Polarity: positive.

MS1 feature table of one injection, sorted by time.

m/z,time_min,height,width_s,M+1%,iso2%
186.985,13.10,2.5e1,5,-,-
101.072,13.10,1.7e1,3,-,-
125.965,13.10,8.1e0,6,-,-
245.896,13.11,1.2e1,3,-,-
223.995,13.12,2.2e1,3,-,-
145.963,13.12,1.6e1,5,-,-
109.525,13.14,4.1e0,4,-,-
108.020,13.14,4.1e0,6,-,-
125.971,13.15,1.2e1,6,-,-
113.970,13.16,2.7e1,13,-,-
100.018,13.16,1.3e1,5,-,-
149.047,13.16,5.1e0,6,-,-
241.894,13.17,2.5e1,19,-,-
165.986,13.17,2.2e1,2,-,-
430.341,13.17,4.1e0,3,-,-
182.970,13.18,3.8e1,5,-,-
243.894,13.18,3.1e1,5,-,-
195.997,13.18,1.1e1,3,-,-
112.969,13.18,7.1e0,3,-,-
167.991,13.18,6.1e0,7,-,-
154.969,13.18,1.3e1,5,-,-
207.025,13.18,6.2e0,4,-,-
112.085,13.19,6.1e0,3,-,-
213.906,13.19,4.1e0,3,-,-
188.992,13.20,8.1e0,4,-,-
313.912,13.21,8.1e0,3,-,-
174.957,13.21,4.1e0,3,-,-
117.968,13.22,1.4e1,7,-,-
140.961,13.22,1.4e1,5,-,-
108.028,13.22,5.1e0,4,-,-
487.377,13.23,9.1e0,4,-,-
101.507,13.23,1.3e1,7,-,-
447.261,13.24,4.3e1,4,-,-
100.021,13.24,1.2e1,5,-,-
158.003,13.24,6.5e0,4,-,-
337.284,13.25,3.5e1,8,-,-
140.997,13.27,3.5e1,5,-,-
112.979,13.27,6.1e0,5,-,-
142.998,13.28,1.2e1,3,-,-
146.978,13.29,8.9e0,6,-,-
509.298,13.31,1.7e1,7,-,-
473.276,13.31,1.4e1,5,-,-
178.999,13.31,8.1e0,5,-,-
225.003,13.31,7.9e0,5,-,-
167.995,13.31,5.1e0,5,-,-
483.284,13.32,3.3e1,5,-,-
145.960,13.32,2.4e1,3,-,-
270.613,13.32,7.1e0,4,-,-
715.188,13.32,6.1e0,5,-,-
491.288,13.33,1.9e1,2,-,-
526.446,13.33,1.4e1,5,-,-
165.993,13.34,1.7e1,12,-,-
149.032,13.34,7.1e0,5,-,-
185.989,13.34,6.1e0,6,-,-
243.893,13.34,3.3e1,4,-,-
448.273,13.34,1.2e1,4,-,-
115.967,13.36,2.8e1,7,-,-
142.997,13.37,1.9e1,6,-,-
271.099,13.37,1.0e1,4,-,-
243.893,13.38,3.3e1,4,-,-
270.107,13.38,2.5e1,7,-,-
338.287,13.38,8.1e0,4,-,-
539.202,13.39,3.6e1,24,-,-
505.262,13.39,2.9e1,5,-,-
224.001,13.39,2.4e1,8,-,-
102.092,13.39,7.1e0,5,-,-
245.887,13.40,1.5e1,4,-,-
163.998,13.40,8.1e0,6,-,-
483.292,13.41,3.7e1,3,-,-
354.945,13.41,5.1e0,4,-,-
141.985,13.42,3.3e1,7,-,-
145.964,13.42,1.7e1,6,-,-
138.984,13.42,1.2e1,7,-,-
125.968,13.42,8.1e0,4,-,-
570.456,13.43,6.1e0,5,-,-
154.981,13.44,2.0e1,5,-,-
337.283,13.45,2.8e1,8,-,-
113.970,13.45,2.5e1,20,-,-
140.959,13.45,1.3e1,4,-,-
448.272,13.45,1.3e1,4,-,-
641.122,13.45,8.1e0,7,-,-
102.099,13.45,8.1e0,2,-,-
790.627,13.46,6.1e0,5,-,-
541.201,13.47,1.7e1,6,-,-
158.973,13.48,1.5e1,4,-,-
182.978,13.49,3.8e1,5,-,-
137.967,13.49,6.4e0,3,-,-
154.976,13.50,1.3e1,4,-,-
243.896,13.50,3.5e1,4,-,-
156.995,13.50,1.4e1,4,-,-
142.997,13.50,1.4e1,4,-,-
112.521,13.51,3.5e1,16,-,-
186.995,13.51,3.0e1,4,-,-
113.520,13.51,6.1e0,5,-,-
443.350,13.52,6.1e0,4,-,-
182.972,13.53,3.3e1,4,-,-
145.963,13.53,2.8e1,8,-,-
100.015,13.53,1.9e1,21,-,-
101.076,13.54,1.9e1,19,-,-
115.969,13.56,3.0e1,28,-,-
102.134,13.56,1.2e1,5,-,-
506.261,13.56,9.1e0,6,-,-
101.970,13.56,5.1e0,8,-,-
140.965,13.57,1.2e1,6,-,-
114.016,13.57,5.8e0,4,-,-
702.562,13.58,7.8e0,4,-,-
111.119,13.58,6.1e0,5,-,-
110.981,13.58,5.1e0,3,-,-
100.961,13.59,7.1e0,6,-,-
166.986,13.59,5.1e0,4,-,-
113.971,13.60,2.2e1,7,-,-
137.972,13.60,1.5e1,6,-,-
149.027,13.61,6.1e0,5,-,-
102.129,13.61,8.4e0,5,-,-
108.966,13.61,5.1e0,6,-,-
100.017,13.62,1.9e1,3,-,-
302.992,13.62,1.4e1,4,-,-
473.265,13.62,1.1e1,5,-,-
186.987,13.63,2.7e1,5,-,-
312.272,13.64,3.4e1,17,-,-
142.996,13.64,1.4e1,8,-,-
101.511,13.64,8.1e0,4,-,-
399.309,13.64,6.1e0,3,-,-
224.000,13.66,2.9e1,8,-,-
270.105,13.66,1.8e1,4,-,-
541.200,13.66,1.5e1,4,-,-
182.976,13.68,4.1e1,7,-,-
101.514,13.69,1.3e1,3,-,-
101.011,13.69,1.2e1,6,-,-
113.966,13.70,2.1e1,3,-,-
302.983,13.71,1.6e1,5,-,-
156.996,13.71,1.4e1,5,-,-
158.963,13.72,1.4e1,7,-,-
114.020,13.72,8.1e0,4,-,-
541.191,13.72,7.1e0,4,-,-
100.962,13.72,6.1e0,3,-,-
183.965,13.73,8.3e0,4,-,-
524.358,13.73,6.5e0,5,-,-
137.971,13.74,1.1e1,4,-,-
140.469,13.75,4.1e0,4,-,-
128.957,13.76,7.1e0,6,-,-
110.524,13.76,6.1e0,6,-,-
125.976,13.77,1.0e1,3,-,-
138.985,13.77,7.7e0,3,-,-
165.990,13.80,1.8e1,6,-,-
125.971,13.80,1.5e1,5,-,-
114.023,13.80,7.1e0,4,-,-
124.964,13.80,5.1e0,4,-,-
102.092,13.81,9.1e0,5,-,-
142.994,13.82,2.6e1,7,-,-
101.076,13.82,1.6e1,8,-,-
282.922,13.82,7.9e0,4,-,-
100.016,13.83,1.7e1,10,-,-
178.999,13.83,1.1e1,3,-,-
746.575,13.84,1.2e1,7,-,-
149.029,13.85,8.1e0,4,-,-
619.438,13.85,6.5e0,4,-,-
605.624,13.85,6.3e0,5,-,-
128.961,13.86,9.0e0,5,-,-
149.025,13.87,7.1e0,4,-,-
143.001,13.88,1.7e1,4,-,-
141.001,13.89,4.3e1,9,-,-
158.969,13.89,1.5e1,13,-,-
223.998,13.89,3.1e1,4,-,-
241.898,13.89,2.6e1,9,-,-
156.994,13.89,1.5e1,5,-,-
100.963,13.89,8.1e0,5,-,-
149.986,13.90,4.1e0,5,-,-
117.962,13.91,1.2e1,10,-,-
650.675,13.91,1.0e1,3,-,-
113.023,13.92,2.6e1,6,-,-
110.022,13.94,2.1e1,29,-,-
146.993,13.94,7.1e0,6,-,-
256.920,13.94,1.6e1,4,-,-
117.968,13.94,1.1e1,10,-,-
101.511,13.95,1.5e1,10,-,-
103.959,13.95,6.1e0,7,-,-
101.978,13.96,6.1e0,4,-,-
110.025,13.97,1.4e1,5,-,-
639.174,13.97,7.1e0,4,-,-
241.892,13.98,2.1e1,12,-,-
245.890,13.98,2.0e1,6,-,-
314.917,13.98,6.2e0,3,-,-
113.970,13.99,1.9e1,11,-,-
101.071,14.00,1.8e1,4,-,-
564.550,14.01,5.1e0,7,-,-
182.970,14.02,4.1e1,10,-,-
111.975,14.02,4.7e0,5,-,-
101.966,14.02,4.1e0,5,-,-
141.003,14.03,4.0e1,8,-,-
115.972,14.03,2.5e1,8,-,-
526.448,14.03,1.6e1,9,-,-
114.017,14.03,1.1e1,11,-,-
466.275,14.04,1.7e1,3,-,-
790.595,14.04,1.1e1,7,-,-
747.542,14.04,7.0e0,4,-,-
140.998,14.05,4.2e1,8,-,-
508.492,14.05,6.1e0,4,-,-
113.019,14.05,3.6e1,66,-,-
144.994,14.05,1.2e1,4,-,-
